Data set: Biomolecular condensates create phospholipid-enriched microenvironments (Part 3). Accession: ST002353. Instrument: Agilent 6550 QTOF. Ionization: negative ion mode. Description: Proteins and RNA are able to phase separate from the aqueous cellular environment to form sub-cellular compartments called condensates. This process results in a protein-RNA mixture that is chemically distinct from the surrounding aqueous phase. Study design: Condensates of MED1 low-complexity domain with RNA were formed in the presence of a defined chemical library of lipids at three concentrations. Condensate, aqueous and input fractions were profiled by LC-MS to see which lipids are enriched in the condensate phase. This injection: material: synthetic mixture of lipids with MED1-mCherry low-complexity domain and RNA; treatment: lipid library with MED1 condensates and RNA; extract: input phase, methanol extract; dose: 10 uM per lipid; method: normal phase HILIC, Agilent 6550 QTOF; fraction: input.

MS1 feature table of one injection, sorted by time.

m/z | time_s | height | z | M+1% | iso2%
426.896 | 1388 | 9.0e3 | - | - | -
162.983 | 1388 | 8.5e3 | - | - | -
422.952 | 1388 | 8.0e3 | - | - | -
468.014 | 1389 | 3.6e4 | - | - | -
499.894 | 1389 | 2.6e4 | - | - | -
406.902 | 1389 | 2.2e4 | - | - | -
693.828 | 1389 | 2.2e4 | - | - | -
332.915 | 1389 | 1.6e4 | - | - | -
512.909 | 1389 | 1.6e4 | - | - | -
706.842 | 1390 | 1.4e4 | - | - | -
304.968 | 1390 | 1.3e4 | - | - | -
456.000 | 1390 | 1.2e4 | - | - | -
439.924 | 1390 | 9.1e3 | - | - | -
424.913 | 1391 | 2.9e4 | - | - | -
303.929 | 1391 | 1.9e4 | - | - | -
653.960 | 1391 | 1.8e4 | - | - | -
527.890 | 1391 | 1.3e4 | - | - | -
680.846 | 1391 | 1.0e4 | - | - | -
450.906 | 1392 | 9.2e3 | - | - | -
359.955 | 1392 | 8.9e3 | - | - | -
200.953 | 1392 | 8.6e3 | - | - | -
329.963 | 1393 | 1.0e4 | - | - | -
407.903 | 1393 | 9.8e3 | - | - | -
270.993 | 1393 | 8.9e3 | - | - | -
315.947 | 1394 | 3.0e4 | - | - | -
423.916 | 1394 | 2.0e4 | - | - | -
381.977 | 1395 | 3.8e4 | - | - | -
330.960 | 1395 | 2.2e4 | - | - | -
211.974 | 1395 | 9.8e3 | - | - | -
581.938 | 1396 | 1.3e4 | - | - | -
437.931 | 1396 | 1.2e4 | - | - | -
395.993 | 1396 | 1.2e4 | - | - | -
300.976 | 1396 | 1.0e4 | - | - | -
330.919 | 1397 | 2.9e4 | - | - | -
187.974 | 1397 | 2.2e4 | - | - | -
198.955 | 1398 | 3.5e4 | - | - | -
329.030 | 1398 | 9.1e3 | - | - | -
319.115 | 1399 | 3.6e4 | - | - | -
419.919 | 1399 | 1.0e4 | - | - | -
317.944 | 1400 | 1.6e4 | - | - | -
